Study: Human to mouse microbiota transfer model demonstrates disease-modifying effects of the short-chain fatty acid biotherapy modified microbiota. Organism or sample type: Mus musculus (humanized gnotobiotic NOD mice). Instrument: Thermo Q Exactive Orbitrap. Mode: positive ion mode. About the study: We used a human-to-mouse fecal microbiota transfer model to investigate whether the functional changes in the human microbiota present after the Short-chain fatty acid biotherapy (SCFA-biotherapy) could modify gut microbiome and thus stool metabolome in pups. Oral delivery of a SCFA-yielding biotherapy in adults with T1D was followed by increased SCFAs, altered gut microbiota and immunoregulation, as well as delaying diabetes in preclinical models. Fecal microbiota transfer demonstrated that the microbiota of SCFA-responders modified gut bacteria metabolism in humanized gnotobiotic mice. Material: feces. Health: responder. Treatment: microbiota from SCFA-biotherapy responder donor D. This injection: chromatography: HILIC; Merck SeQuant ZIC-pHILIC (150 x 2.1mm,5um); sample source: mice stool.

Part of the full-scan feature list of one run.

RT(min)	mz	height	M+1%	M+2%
18.27	383.123	1.2e6	-	-
18.28	148.146	2.1e6	-	-
18.28	323.197	2.0e6	-	-
18.28	190.108	1.3e6	-	-
18.36	362.167	1.2e6	-	-
18.39	425.214	1.2e6	-	-
18.41	359.155	1.1e6	-	-
18.42	276.196	1.7e6	-	-
18.46	267.157	1.5e6	-	-
18.46	372.192	1.1e6	-	-
18.47	188.116	2.3e6	19	-
18.55	334.177	2.3e6	-	-
18.57	211.145	1.7e6	-	-
18.58	195.124	1.3e6	-	-
18.61	248.169	1.4e6	-	-
18.63	238.155	3.7e6	-	-
18.63	330.182	2.0e6	-	-
18.67	280.202	1.2e6	-	-
18.72	304.166	1.4e6	-	-
18.75	199.120	1.5e6	-	-
18.78	375.213	4.6e6	-	-
18.78	316.137	1.2e6	-	-
18.78	178.144	1.0e6	-	-
18.80	106.086	1.9e6	-	-
18.80	279.134	1.0e6	-	-
18.85	279.171	1.6e6	-	-
18.88	118.086	1.5e6	-	-
18.89	143.118	4.4e6	9	-
18.91	320.182	1.5e6	-	-
18.94	241.155	3.7e6	-	-
18.94	126.092	2.3e6	10	-
18.97	355.223	3.0e6	-	-
18.97	293.171	1.9e6	-	-
18.99	133.097	4.9e6	-	-
19.02	278.187	1.4e6	-	-
19.02	309.145	1.2e6	34	-
19.03	281.186	2.3e6	-	-
19.03	116.071	2.0e6	-	-
19.03	171.113	1.9e6	-	-
19.06	318.182	1.3e6	-	-
19.08	193.134	2.0e6	18	-
19.08	137.108	1.5e6	-	-
19.08	310.213	1.1e6	-	-
19.10	182.103	3.2e6	-	-
19.16	191.155	1.3e6	-	-
19.17	311.197	1.1e6	-	-
19.21	234.078	2.8e6	-	-
19.22	345.203	1.2e6	-	-
19.24	217.192	1.0e6	-	-
19.28	157.134	3.0e6	-	-
19.30	270.182	1.9e6	-	-
19.30	296.135	1.0e6	-	-
19.32	452.200	2.6e6	-	-
19.38	243.146	1.0e6	-	-
19.39	208.155	1.8e6	-	-
19.42	346.177	3.6e6	-	-
19.46	296.197	2.7e6	-	-
19.52	319.162	4.1e6	20	-
19.52	233.161	2.4e6	-	-
19.52	205.155	1.3e6	-	-
19.57	161.129	3.7e6	-	-
19.57	223.145	1.5e6	-	-
19.57	340.187	1.2e6	-	-
19.61	282.157	1.4e6	-	-
19.61	254.187	1.2e6	-	-
19.63	167.118	3.1e6	11	-
19.63	242.161	1.4e6	-	-
19.69	316.175	3.6e6	-	-
19.69	304.049	1.7e6	-	-
19.71	398.204	2.4e6	21	-
19.71	345.181	1.9e6	-	-
19.72	359.195	1.1e6	-	-
19.75	364.187	1.8e6	-	-
19.75	273.157	1.6e6	-	-
19.79	267.171	5.2e6	-	-
19.79	409.197	2.2e6	31	-
19.83	212.161	1.1e6	-	-
19.85	128.107	3.3e6	10	-
19.85	271.166	2.7e6	-	-
19.85	423.228	1.2e6	-	-
19.85	157.597	1.1e6	-	-
19.88	326.208	1.7e6	-	-
19.93	148.097	4.0e6	-	-
19.93	260.197	2.9e6	-	-
19.93	136.097	2.2e6	-	-
19.93	248.143	2.1e6	-	-
19.93	238.165	2.0e6	-	-
19.93	308.198	1.8e6	-	-
19.93	131.118	1.3e6	-	-
19.93	250.166	1.1e6	-	-
19.93	302.187	1.1e6	-	-
19.95	393.225	2.4e6	27	-
19.95	290.151	1.9e6	-	-
19.95	222.656	1.9e6	-	-
19.95	231.134	1.4e6	-	-
19.95	237.124	1.0e6	-	-
19.96	255.146	1.3e6	-	-
19.96	377.197	1.0e6	-	-
19.98	145.120	4.9e6	-	-
20.01	228.143	2.6e6	13	-
20.02	428.215	1.5e6	-	-
20.02	265.155	1.2e6	-	-
20.04	253.175	2.2e6	-	-
20.04	267.134	1.3e6	-	-
20.04	231.171	1.1e6	-	-
20.06	147.113	3.7e6	-	-
20.06	207.113	1.7e6	-	-
20.06	350.171	1.2e6	-	-
20.06	288.171	1.2e6	-	-
20.06	125.038	1.2e6	-	-
20.06	139.123	1.1e6	-	-
20.07	334.213	1.0e6	-	-
20.10	407.230	1.1e6	-	-
20.12	274.213	4.3e6	15	-
20.12	179.093	1.7e6	-	-
20.14	146.137	4.0e6	-	-
20.14	370.233	1.6e6	28	-
20.15	138.112	2.0e6	-	-
20.17	357.178	3.2e6	23	-
20.17	205.155	1.1e6	-	-
20.17	405.250	1.0e6	-	-
20.18	362.202	1.3e6	-	-
20.20	306.182	1.3e6	-	-
20.21	348.192	2.9e6	-	-
20.23	158.166	1.1e6	-	-
20.26	465.272	4.5e6	22	-
20.26	449.240	2.8e6	27	-
20.26	338.208	1.6e6	-	-
20.26	215.656	1.6e6	41	-
20.26	303.167	1.2e6	-	-
20.28	197.129	5.3e6	-	-
20.28	380.182	4.8e6	22	-
20.28	264.171	3.8e6	-	-
20.28	336.192	3.5e6	-	-
20.28	393.170	3.1e6	-	-
20.28	158.615	1.7e6	-	-
20.28	298.176	1.3e6	-	-
20.28	354.202	1.2e6	-	-
20.28	272.197	1.2e6	-	-
20.28	537.245	1.1e6	-	-
20.29	256.166	2.9e6	-	-
20.29	276.729	1.4e6	-	-
20.31	281.150	1.5e6	-	-
20.31	310.190	1.1e6	-	-
20.31	355.187	1.1e6	-	-
20.32	309.166	2.2e6	-	-
20.32	137.108	2.2e6	-	-
20.32	155.118	1.9e6	-	-
20.32	283.185	1.5e6	-	-
20.32	248.636	1.4e6	-	-
20.32	299.143	1.2e6	-	-
20.32	141.051	1.2e6	-	-
20.34	398.193	3.1e6	-	-
20.34	292.653	1.9e6	-	-
20.34	366.203	1.1e6	-	-
20.36	341.263	4.9e6	-	-
20.36	163.108	2.0e6	-	-
20.36	322.176	1.8e6	-	-
20.36	351.251	1.7e6	-	-
20.36	124.041	1.2e6	-	-
20.37	387.250	1.5e6	-	-
20.37	367.186	1.1e6	-	-
20.39	454.348	5.1e6	-	-
20.39	280.166	3.3e6	-	-
20.39	343.206	1.4e6	-	-
20.40	338.221	5.3e6	-	-
20.40	312.192	4.6e6	-	-
20.40	364.245	2.6e6	-	-
20.40	301.176	2.0e6	-	-
20.40	365.240	1.7e6	-	-
20.40	114.128	1.6e6	-	-
20.40	286.177	1.3e6	-	-
20.40	85.070	1.1e6	-	-
20.42	97.991	5.4e6	-	-
20.42	199.181	2.7e6	-	-
20.43	200.189	3.8e6	-	-
20.43	373.175	2.1e6	-	-
20.43	116.071	2.0e6	-	-
20.43	475.326	1.7e6	-	-
20.43	326.171	1.6e6	-	-
20.45	239.159	3.8e6	-	-
20.45	152.144	2.6e6	-	-
20.45	128.954	1.4e6	-	-
20.45	201.124	1.3e6	-	-
20.46	245.187	4.4e6	-	-
20.46	445.241	1.9e6	-	-
20.46	340.218	1.9e6	-	-
20.46	227.150	1.5e6	-	-
20.46	187.145	1.2e6	-	-
20.48	151.595	3.3e6	-	-
20.48	391.234	2.3e6	-	-
20.48	276.170	2.2e6	-	-
20.48	296.161	2.1e6	-	-
20.48	199.145	1.5e6	-	-
20.48	340.140	1.4e6	-	-
20.48	143.610	1.4e6	-	-
20.48	157.134	1.1e6	-	-
20.50	152.108	4.0e6	-	-
20.50	151.657	2.3e6	-	-
20.50	152.177	1.5e6	-	-
